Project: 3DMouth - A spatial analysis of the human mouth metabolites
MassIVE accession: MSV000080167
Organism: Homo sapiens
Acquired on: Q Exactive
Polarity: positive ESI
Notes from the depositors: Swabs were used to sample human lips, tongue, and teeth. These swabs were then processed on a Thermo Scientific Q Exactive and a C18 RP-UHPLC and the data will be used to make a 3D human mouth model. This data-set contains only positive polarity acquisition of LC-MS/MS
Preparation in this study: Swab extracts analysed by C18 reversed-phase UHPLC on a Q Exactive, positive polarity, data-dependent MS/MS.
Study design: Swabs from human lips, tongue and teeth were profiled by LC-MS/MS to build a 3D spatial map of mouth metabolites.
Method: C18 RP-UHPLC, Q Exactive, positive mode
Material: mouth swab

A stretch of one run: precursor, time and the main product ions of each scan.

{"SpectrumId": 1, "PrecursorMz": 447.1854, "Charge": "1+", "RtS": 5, "mass_to_charge": [83.050,103.040,111.044,129.055,155.070,169.051,173.081,215.095,217.110,231.089], "int": [7,6,28,10,100,19,33,16,18,8]}

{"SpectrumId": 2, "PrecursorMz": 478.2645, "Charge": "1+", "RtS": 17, "mass_to_charge": [84.046,130.052,155.073,196.955,214.966,317.000,359.005,360.014,377.015,419.025], "int": [8,9,7,9,36,11,100,7,12,11]}

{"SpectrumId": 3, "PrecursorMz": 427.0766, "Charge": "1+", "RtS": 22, "mass_to_charge": [136.062,201.007,219.017,243.017,261.028,279.039,297.049,298.052,307.039,321.049], "int": [100,27,23,39,26,50,22,17,28,28]}

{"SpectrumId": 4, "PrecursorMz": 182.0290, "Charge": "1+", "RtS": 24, "mass_to_charge": [113.964,116.966,130.982,131.974,136.076,144.997,156.997,159.013,160.013,165.054], "int": [31,15,18,14,18,14,8,100,11,8]}

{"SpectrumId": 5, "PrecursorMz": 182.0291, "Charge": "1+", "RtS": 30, "mass_to_charge": [113.964,116.966,130.982,131.974,141.958,144.997,156.997,159.013,159.969,160.014], "int": [80,16,24,37,14,13,7,100,18,10]}

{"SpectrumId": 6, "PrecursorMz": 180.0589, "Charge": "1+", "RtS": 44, "mass_to_charge": [111.970,116.966,130.982,138.068,158.977,163.050,165.038,174.985,176.983,180.059], "int": [4,4,11,3,10,2,5,6,2,100]}

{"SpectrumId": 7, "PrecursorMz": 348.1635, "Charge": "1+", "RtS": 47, "mass_to_charge": [136.062,140.068,141.073,155.072], "int": [11,100,5,4]}

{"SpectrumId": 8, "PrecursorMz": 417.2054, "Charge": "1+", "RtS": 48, "mass_to_charge": [111.045,140.069,155.070,173.083,192.077,193.082,209.103,217.107,289.045,345.160], "int": [11,8,31,27,100,10,57,17,13,10]}

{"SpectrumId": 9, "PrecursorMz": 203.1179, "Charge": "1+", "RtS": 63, "mass_to_charge": [83.050,84.961,101.060,111.044,129.055,146.060,147.065,159.092,188.070,203.121], "int": [9,6,19,30,22,34,8,14,48,100]}

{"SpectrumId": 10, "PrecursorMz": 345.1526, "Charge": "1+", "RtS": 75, "mass_to_charge": [79.010,140.070,155.070,173.083,289.853,304.860,312.069,322.866,345.152], "int": [3,7,31,18,5,4,4,5,100]}

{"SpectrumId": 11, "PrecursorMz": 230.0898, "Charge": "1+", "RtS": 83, "mass_to_charge": [84.961,155.072,192.913,197.045,203.025,208.961,210.924,213.065,214.062,230.094], "int": [7,2,7,2,2,6,6,4,5,100]}

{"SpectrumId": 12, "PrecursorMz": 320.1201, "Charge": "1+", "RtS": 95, "mass_to_charge": [87.045,155.072,214.062,232.072,233.073,251.083,261.134,277.100,289.128,303.098], "int": [77,47,68,96,55,48,58,73,45,100]}

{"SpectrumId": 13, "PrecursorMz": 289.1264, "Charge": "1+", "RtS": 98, "mass_to_charge": [84.040,84.961,90.978,155.072,219.175,243.127,267.888,271.047,289.126], "int": [2,4,2,3,2,2,2,2,100]}

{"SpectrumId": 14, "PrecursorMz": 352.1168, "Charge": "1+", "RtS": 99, "mass_to_charge": [102.904,103.040,103.076,110.941,273.220,277.963,352.116], "int": [3,3,3,3,3,3,100]}

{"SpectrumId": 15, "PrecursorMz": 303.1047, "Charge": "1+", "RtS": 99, "mass_to_charge": [76.005,84.961,133.992,155.072,226.894,231.086,245.102,253.885,259.082,263.909], "int": [23,25,23,100,42,26,31,42,31,42]}

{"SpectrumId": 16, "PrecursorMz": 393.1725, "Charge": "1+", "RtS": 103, "mass_to_charge": [140.070,149.023,150.027,151.030,155.073,376.073,393.173], "int": [9,40,21,2,3,2,100]}

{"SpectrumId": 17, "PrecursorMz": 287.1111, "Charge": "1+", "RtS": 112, "mass_to_charge": [116.965,134.976,160.992,173.997,179.000,187.979,188.013,200.043,258.019,271.026], "int": [23,18,11,27,100,14,13,35,15,33]}

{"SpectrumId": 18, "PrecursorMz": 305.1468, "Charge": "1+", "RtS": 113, "mass_to_charge": [84.046,89.060,155.071,173.082,208.060,253.886,273.134], "int": [48,39,81,72,71,48,100]}

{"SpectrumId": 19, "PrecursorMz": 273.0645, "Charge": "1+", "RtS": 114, "mass_to_charge": [119.002,123.117,145.019,163.028,181.038,188.079,214.058,231.085,257.064,273.064], "int": [21,12,10,100,25,29,38,24,31,85]}

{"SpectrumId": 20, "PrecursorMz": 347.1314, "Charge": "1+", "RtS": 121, "mass_to_charge": [88.077,136.062,155.072,187.060,245.103,259.081,275.113,299.859,303.108,347.131], "int": [3,1,1,1,1,1,1,1,1,100]}

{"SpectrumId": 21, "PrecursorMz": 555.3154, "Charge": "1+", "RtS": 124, "mass_to_charge": [145.074,189.063,289.106,289.122,289.152,290.155], "int": [14,6,3,5,100,15]}

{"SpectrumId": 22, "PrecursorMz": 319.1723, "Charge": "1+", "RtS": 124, "mass_to_charge": [319.172], "int": [100]}

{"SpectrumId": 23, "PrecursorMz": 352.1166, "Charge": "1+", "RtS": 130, "mass_to_charge": [87.045,89.061,123.093,130.161,133.087,149.072,155.072,273.067,328.369,352.117], "int": [6,9,7,8,5,6,6,5,6,100]}

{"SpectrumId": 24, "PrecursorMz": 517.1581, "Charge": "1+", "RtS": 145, "mass_to_charge": [273.064,301.059,302.062,303.063,319.070,320.073], "int": [3,100,15,2,31,5]}

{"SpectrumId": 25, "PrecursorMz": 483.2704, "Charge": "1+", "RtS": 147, "mass_to_charge": [83.086,121.076,123.092,149.071,167.081,168.085,193.097,249.159,250.162], "int": [20,3,2,13,100,10,3,13,2]}

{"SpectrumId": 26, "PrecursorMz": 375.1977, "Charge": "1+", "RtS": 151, "mass_to_charge": [84.082,113.086,145.866,149.073,223.043,270.007,271.779,375.200], "int": [2,2,2,2,2,2,2,100]}

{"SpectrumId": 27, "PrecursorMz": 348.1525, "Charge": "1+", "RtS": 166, "mass_to_charge": [89.060,147.050,157.083,175.045,188.079,214.058,232.069,233.072,331.126,348.153], "int": [2,2,3,13,22,3,46,6,3,100]}

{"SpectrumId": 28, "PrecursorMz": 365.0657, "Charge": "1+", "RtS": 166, "mass_to_charge": [84.960,100.991,119.002,137.012,145.017,163.028,181.038,191.022,209.033,365.065], "int": [9,8,18,7,11,100,27,98,19,31]}

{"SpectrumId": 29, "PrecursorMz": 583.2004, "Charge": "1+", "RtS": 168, "mass_to_charge": [303.095,304.098], "int": [100,17]}

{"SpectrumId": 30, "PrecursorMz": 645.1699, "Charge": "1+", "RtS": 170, "mass_to_charge": [119.002,145.017,163.028,181.038,191.022,192.026,209.033,365.065,366.068,383.076], "int": [8,9,69,16,99,5,16,100,18,16]}

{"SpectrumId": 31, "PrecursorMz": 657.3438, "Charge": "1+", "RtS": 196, "mass_to_charge": [86.098,141.105,657.346], "int": [2,2,100]}

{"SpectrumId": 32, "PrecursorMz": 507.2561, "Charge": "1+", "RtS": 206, "mass_to_charge": [506.254,507.256], "int": [2,100]}

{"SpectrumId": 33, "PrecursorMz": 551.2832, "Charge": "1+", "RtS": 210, "mass_to_charge": [550.281,551.283], "int": [2,100]}

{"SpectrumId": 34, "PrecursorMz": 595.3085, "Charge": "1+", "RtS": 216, "mass_to_charge": [123.093,595.309], "int": [1,100]}

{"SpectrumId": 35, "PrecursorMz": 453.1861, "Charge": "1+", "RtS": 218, "mass_to_charge": [111.044,155.070,173.081,175.050,217.107,219.076,220.079,237.087,261.133,453.186], "int": [16,76,38,10,32,100,14,13,23,7]}

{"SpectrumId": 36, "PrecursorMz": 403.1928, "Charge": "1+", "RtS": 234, "mass_to_charge": [83.050,89.060,103.076,111.044,127.075,132.055,133.086,155.070,156.073,187.096], "int": [9,11,9,17,6,12,7,100,11,21]}

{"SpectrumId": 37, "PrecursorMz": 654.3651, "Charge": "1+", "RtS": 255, "mass_to_charge": [89.060,111.044,133.086,155.070,156.073,173.081,217.107,261.133,389.180,654.367], "int": [21,17,9,100,18,34,27,10,10,8]}

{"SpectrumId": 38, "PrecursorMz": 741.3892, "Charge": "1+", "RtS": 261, "mass_to_charge": [89.060,111.044,133.086,137.060,155.070,156.073,173.081,217.107,261.133,389.180], "int": [26,19,12,8,100,9,37,26,12,9]}

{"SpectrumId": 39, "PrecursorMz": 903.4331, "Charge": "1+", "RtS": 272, "mass_to_charge": [111.044,149.071,155.070,173.081,193.097,217.107,259.107,365.170,433.206,649.307], "int": [17,19,100,30,21,36,33,19,22,9]}

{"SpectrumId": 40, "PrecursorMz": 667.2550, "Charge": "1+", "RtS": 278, "mass_to_charge": [103.076,111.044,155.070,173.081,217.107,219.076,225.042,261.133,389.180,667.258], "int": [7,5,30,11,14,20,7,4,6,100]}

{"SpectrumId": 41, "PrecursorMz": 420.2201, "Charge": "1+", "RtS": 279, "mass_to_charge": [111.044,155.070,156.073,157.075,173.081,174.084,175.086,217.107,218.110,219.112], "int": [56,100,64,43,75,49,43,32,31,38]}

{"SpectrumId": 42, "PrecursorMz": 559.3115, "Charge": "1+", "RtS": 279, "mass_to_charge": [83.086,123.092,149.071,167.081,168.085,315.144,359.134,360.137,441.212,442.216], "int": [7,14,16,100,9,5,39,9,8,3]}

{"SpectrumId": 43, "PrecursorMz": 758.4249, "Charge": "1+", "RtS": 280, "mass_to_charge": [89.060,111.044,133.086,155.070,173.081,217.107,219.076,261.133,389.180,433.206], "int": [21,18,11,100,38,33,15,16,10,13]}

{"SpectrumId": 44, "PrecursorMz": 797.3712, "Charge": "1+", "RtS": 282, "mass_to_charge": [111.044,155.070,156.073,173.081,193.097,217.107,231.113,259.107,303.133,797.369], "int": [21,100,12,31,16,25,11,41,11,13]}

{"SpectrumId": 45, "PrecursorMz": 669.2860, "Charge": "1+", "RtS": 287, "mass_to_charge": [111.044,155.070,156.073,173.081,217.107,219.076,220.079,261.133,281.113,389.180], "int": [20,100,9,42,38,62,8,17,9,17]}

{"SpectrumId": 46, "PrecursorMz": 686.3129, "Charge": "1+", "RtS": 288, "mass_to_charge": [111.044,155.070,173.081,217.107,219.076,261.133,389.180,433.206,435.175,669.286], "int": [17,100,42,48,74,25,26,14,13,21]}

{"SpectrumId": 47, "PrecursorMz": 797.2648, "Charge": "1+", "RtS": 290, "mass_to_charge": [155.070,163.028,251.080,252.083,273.064,317.090,361.116,362.120,471.153,472.156], "int": [7,9,83,7,21,6,100,17,26,6]}

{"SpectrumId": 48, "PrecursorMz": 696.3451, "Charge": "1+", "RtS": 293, "mass_to_charge": [83.050,111.044,155.070,156.073,173.081,217.107,389.180,605.281,649.306,650.309], "int": [5,14,100,10,24,33,5,4,42,19]}

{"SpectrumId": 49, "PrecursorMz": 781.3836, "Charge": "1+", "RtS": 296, "mass_to_charge": [83.050,89.060,111.044,129.055,155.070,156.073,173.081,217.107,261.133,433.206], "int": [8,7,16,5,100,9,32,27,7,5]}

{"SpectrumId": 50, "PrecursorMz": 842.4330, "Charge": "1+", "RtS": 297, "mass_to_charge": [83.050,89.060,111.044,155.070,156.073,173.081,217.107,261.133,433.206,825.410], "int": [6,10,17,100,9,36,29,8,7,7]}

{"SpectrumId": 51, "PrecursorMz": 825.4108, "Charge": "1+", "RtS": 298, "mass_to_charge": [83.050,89.060,111.044,155.070,156.073,173.081,217.107,261.133,389.180,433.206], "int": [8,10,17,100,9,33,27,8,5,6]}

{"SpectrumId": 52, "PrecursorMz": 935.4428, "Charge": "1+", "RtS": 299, "mass_to_charge": [111.046,155.070,156.076,719.355,935.445], "int": [1,2,1,1,100]}

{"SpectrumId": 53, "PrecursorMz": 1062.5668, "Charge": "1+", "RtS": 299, "mass_to_charge": [83.050,89.060,111.044,133.086,137.060,155.070,156.073,173.081,217.107,261.133], "int": [7,20,18,10,9,100,8,36,25,11]}

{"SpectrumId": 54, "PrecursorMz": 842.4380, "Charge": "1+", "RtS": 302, "mass_to_charge": [89.060,111.044,155.070,156.074,173.081,217.107,261.133,389.179,433.206,825.410], "int": [11,15,100,8,35,30,10,7,7,8]}

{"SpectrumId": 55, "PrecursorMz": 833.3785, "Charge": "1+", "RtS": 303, "mass_to_charge": [83.050,111.044,129.055,155.070,156.073,173.081,217.107,229.107,433.206,833.377], "int": [9,45,16,100,9,41,34,13,10,34]}

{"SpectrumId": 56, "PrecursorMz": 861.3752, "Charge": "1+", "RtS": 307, "mass_to_charge": [111.044,149.071,155.070,173.081,193.097,217.107,219.076,259.107,365.170,433.207], "int": [21,33,100,24,28,32,44,29,30,12]}

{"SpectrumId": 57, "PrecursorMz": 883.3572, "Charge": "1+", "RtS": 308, "mass_to_charge": [111.044,155.070,173.081,217.107,219.076,389.188,433.205,709.315,735.306,883.357], "int": [3,16,5,5,5,1,2,2,2,100]}

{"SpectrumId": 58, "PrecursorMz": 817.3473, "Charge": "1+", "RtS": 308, "mass_to_charge": [111.044,149.071,155.070,173.081,193.097,217.107,219.076,259.108,365.170,450.164], "int": [16,27,100,26,28,23,47,18,15,14]}

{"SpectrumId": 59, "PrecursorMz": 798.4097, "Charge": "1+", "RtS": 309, "mass_to_charge": [111.044,155.070,156.073,173.081,217.107,261.133,389.180,433.206,649.307,693.332], "int": [16,100,8,31,26,12,6,16,8,12]}

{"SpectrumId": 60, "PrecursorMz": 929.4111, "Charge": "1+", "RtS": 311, "mass_to_charge": [83.050,111.044,155.070,156.073,173.081,217.107,219.076,261.133,281.113,433.206], "int": [6,18,100,8,30,36,42,8,6,15]}

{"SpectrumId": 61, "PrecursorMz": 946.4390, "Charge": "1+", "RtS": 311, "mass_to_charge": [111.044,155.070,156.073,173.081,217.107,219.076,261.133,281.113,433.206,649.306], "int": [17,100,8,30,40,45,9,7,18,7]}

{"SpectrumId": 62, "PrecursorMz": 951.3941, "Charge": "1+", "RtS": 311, "mass_to_charge": [155.070,217.110,219.079,907.419,908.422,951.394], "int": [3,1,1,1,1,100]}

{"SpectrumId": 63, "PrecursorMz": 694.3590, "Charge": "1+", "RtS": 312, "mass_to_charge": [83.050,111.044,129.055,155.070,156.074,173.081,217.107,261.133,649.306,694.356], "int": [7,18,5,100,13,28,28,5,21,6]}

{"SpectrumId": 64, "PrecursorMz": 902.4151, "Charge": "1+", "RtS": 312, "mass_to_charge": [111.044,155.070,156.074,173.081,217.107,219.076,261.133,389.180,433.206,885.384], "int": [16,100,8,32,36,45,10,11,13,7]}

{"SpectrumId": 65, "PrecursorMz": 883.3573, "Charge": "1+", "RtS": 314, "mass_to_charge": [83.051,111.044,155.070,173.081,217.107,219.076,261.133,389.180,433.205,883.357], "int": [3,8,39,15,15,15,3,5,6,100]}

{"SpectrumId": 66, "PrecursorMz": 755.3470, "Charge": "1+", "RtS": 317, "mass_to_charge": [89.061,111.044,155.070,156.074,173.081,217.107,261.137,433.207,649.310,755.345], "int": [2,4,26,3,8,9,3,5,2,100]}

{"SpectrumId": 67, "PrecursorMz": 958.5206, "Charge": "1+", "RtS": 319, "mass_to_charge": [89.060,111.044,123.081,129.055,149.071,155.070,173.081,217.107,327.206,633.311], "int": [15,28,21,14,13,100,65,34,11,27]}

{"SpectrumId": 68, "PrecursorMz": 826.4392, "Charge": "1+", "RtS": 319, "mass_to_charge": [89.060,111.044,129.056,155.070,156.074,173.081,217.107,227.128,261.133,809.414], "int": [15,28,12,100,10,65,36,8,11,9]}

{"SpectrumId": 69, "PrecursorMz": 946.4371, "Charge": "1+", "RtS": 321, "mass_to_charge": [111.044,155.070,156.073,173.081,217.107,219.076,261.133,281.113,433.206,649.306], "int": [19,100,9,30,39,48,9,9,20,8]}

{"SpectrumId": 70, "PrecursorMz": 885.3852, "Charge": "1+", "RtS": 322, "mass_to_charge": [111.044,155.070,156.073,173.081,217.107,219.076,261.133,325.139,389.180,433.206], "int": [17,100,8,34,35,46,9,6,11,11]}

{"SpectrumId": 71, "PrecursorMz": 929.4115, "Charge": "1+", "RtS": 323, "mass_to_charge": [111.044,155.070,156.073,173.081,217.107,219.076,261.133,281.113,325.139,433.206], "int": [17,100,9,30,42,47,10,8,7,20]}

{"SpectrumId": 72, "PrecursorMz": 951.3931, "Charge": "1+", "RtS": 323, "mass_to_charge": [155.072,907.400,908.422,951.393], "int": [1,2,1,100]}

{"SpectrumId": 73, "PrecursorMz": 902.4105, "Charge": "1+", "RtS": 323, "mass_to_charge": [111.044,155.070,156.073,173.081,217.107,219.076,261.133,325.139,389.180,433.206], "int": [17,100,9,37,40,50,11,7,12,13]}

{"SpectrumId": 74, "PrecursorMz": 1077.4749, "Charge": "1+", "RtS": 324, "mass_to_charge": [111.044,149.071,155.070,173.081,193.097,217.107,219.076,259.107,365.170,433.206], "int": [22,28,100,26,24,31,35,30,15,10]}

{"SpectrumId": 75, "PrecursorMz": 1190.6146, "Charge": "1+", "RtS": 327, "mass_to_charge": [83.050,89.060,111.044,137.060,155.070,156.073,173.081,199.096,217.107,261.133], "int": [7,12,17,6,100,8,32,6,24,8]}

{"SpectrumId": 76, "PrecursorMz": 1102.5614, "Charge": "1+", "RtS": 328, "mass_to_charge": [83.050,89.060,111.044,155.070,156.073,173.081,217.107,261.133,389.180,433.206], "int": [7,8,17,100,8,31,23,7,6,6]}

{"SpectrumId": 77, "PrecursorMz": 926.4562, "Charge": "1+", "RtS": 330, "mass_to_charge": [83.050,111.044,155.070,156.073,173.081,217.107,261.133,389.180,433.206,909.431], "int": [6,15,100,9,25,22,5,5,6,8]}

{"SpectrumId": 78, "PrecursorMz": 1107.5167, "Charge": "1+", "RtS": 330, "mass_to_charge": [83.050,111.045,155.070,156.075,173.083,200.240,217.110,242.284,251.083,1107.518], "int": [1,1,6,1,2,6,2,6,1,100]}

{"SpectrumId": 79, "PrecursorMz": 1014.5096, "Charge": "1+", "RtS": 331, "mass_to_charge": [83.050,89.060,111.044,155.070,156.073,173.081,217.107,261.133,389.180,433.207], "int": [7,5,17,100,8,29,25,5,6,6]}

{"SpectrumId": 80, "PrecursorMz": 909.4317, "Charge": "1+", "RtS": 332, "mass_to_charge": [83.050,111.044,127.075,155.070,156.073,173.081,217.107,261.133,389.180,433.206], "int": [7,16,5,100,9,23,22,6,5,6]}

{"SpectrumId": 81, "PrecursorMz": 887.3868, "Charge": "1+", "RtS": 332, "mass_to_charge": [155.070,887.387], "int": [1,100]}

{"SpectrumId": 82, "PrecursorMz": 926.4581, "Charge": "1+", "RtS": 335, "mass_to_charge": [83.050,111.044,155.070,156.074,173.081,199.096,217.107,261.133,389.180,433.206], "int": [7,20,100,7,30,6,31,8,7,12]}

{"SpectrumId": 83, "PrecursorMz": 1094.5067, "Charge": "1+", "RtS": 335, "mass_to_charge": [111.044,149.071,155.070,173.081,193.097,217.107,219.076,259.107,365.171,433.206], "int": [24,28,100,24,24,32,32,33,21,9]}

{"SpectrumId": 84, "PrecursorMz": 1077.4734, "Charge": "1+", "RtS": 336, "mass_to_charge": [111.044,149.071,155.070,173.081,193.097,217.107,219.076,259.107,365.170,433.206], "int": [21,28,100,26,25,28,34,33,19,9]}

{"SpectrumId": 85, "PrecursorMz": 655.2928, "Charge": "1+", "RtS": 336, "mass_to_charge": [103.076,111.044,149.071,155.070,173.081,217.107,270.315,271.319,272.321,655.293], "int": [5,6,4,19,7,7,35,37,6,100]}

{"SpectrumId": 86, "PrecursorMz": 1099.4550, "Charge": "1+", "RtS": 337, "mass_to_charge": [83.050,111.046,155.070,173.081,217.107,219.077,261.137,389.188,433.208,1099.457], "int": [6,14,86,25,25,29,7,6,9,100]}

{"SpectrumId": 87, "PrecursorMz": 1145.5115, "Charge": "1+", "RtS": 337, "mass_to_charge": [83.050,111.044,129.055,155.070,156.073,173.081,217.107,219.076,261.133,433.206], "int": [8,18,5,100,7,26,29,33,6,10]}

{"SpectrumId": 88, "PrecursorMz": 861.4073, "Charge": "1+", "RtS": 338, "mass_to_charge": [103.076,111.044,149.073,155.070,173.083,193.100,217.108,219.080,452.189,861.408], "int": [2,5,3,18,4,3,5,4,4,100]}

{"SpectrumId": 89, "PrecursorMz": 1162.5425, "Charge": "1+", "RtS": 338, "mass_to_charge": [83.050,111.044,155.070,156.074,173.081,217.107,219.076,261.133,433.206,649.307], "int": [6,17,100,8,25,32,36,6,12,5]}

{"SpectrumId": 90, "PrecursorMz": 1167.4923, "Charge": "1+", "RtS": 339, "mass_to_charge": [91.965,103.998,111.886,155.072,156.076,207.832,293.680,1167.494], "int": [2,2,2,13,2,2,2,100]}

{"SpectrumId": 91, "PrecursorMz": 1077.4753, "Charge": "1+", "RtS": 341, "mass_to_charge": [111.044,149.071,155.070,173.081,193.097,217.107,219.076,259.107,365.170,433.206], "int": [23,33,100,30,24,33,33,39,19,11]}

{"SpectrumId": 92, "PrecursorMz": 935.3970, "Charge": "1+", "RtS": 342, "mass_to_charge": [103.077,111.046,149.072,155.072,173.083,199.098,217.111,219.079,433.209,935.398], "int": [4,4,2,16,6,1,5,2,2,100]}

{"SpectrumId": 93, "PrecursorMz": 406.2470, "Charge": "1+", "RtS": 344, "mass_to_charge": [111.044,129.091,155.070,156.073,173.081,217.107,345.190,346.194,389.180,390.184], "int": [7,52,100,10,9,13,45,11,22,6]}

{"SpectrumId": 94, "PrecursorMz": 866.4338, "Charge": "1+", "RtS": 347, "mass_to_charge": [83.050,111.044,129.055,155.070,156.073,173.081,217.107,389.180,849.410,850.413], "int": [7,23,7,100,10,40,28,9,12,7]}

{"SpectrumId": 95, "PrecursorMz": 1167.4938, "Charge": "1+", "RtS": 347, "mass_to_charge": [111.045,155.070,156.075,173.083,217.110,219.078,689.319,1123.521,1124.525,1167.493], "int": [2,7,1,1,1,2,1,2,1,100]}

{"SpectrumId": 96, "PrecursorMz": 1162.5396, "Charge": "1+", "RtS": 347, "mass_to_charge": [83.050,111.044,155.070,156.073,173.081,217.107,219.076,261.133,433.206,649.306], "int": [6,17,100,8,26,32,39,7,15,6]}

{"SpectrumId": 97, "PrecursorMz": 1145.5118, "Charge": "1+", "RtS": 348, "mass_to_charge": [83.050,111.044,155.070,156.073,173.081,217.107,219.076,261.133,325.139,433.206], "int": [7,19,100,8,26,30,38,6,5,11]}

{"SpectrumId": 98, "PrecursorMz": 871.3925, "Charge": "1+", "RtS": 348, "mass_to_charge": [155.072,173.083,871.392], "int": [2,1,100]}

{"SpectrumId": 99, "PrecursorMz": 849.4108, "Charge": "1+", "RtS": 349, "mass_to_charge": [83.050,111.044,129.055,155.070,156.073,173.081,217.107,389.180,433.206,849.410], "int": [8,25,7,100,8,46,31,12,6,7]}

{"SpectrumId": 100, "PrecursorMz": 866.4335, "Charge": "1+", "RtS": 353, "mass_to_charge": [83.050,111.044,129.055,155.070,156.073,173.081,217.107,389.180,433.207,849.410], "int": [7,19,7,100,11,32,24,6,5,7]}
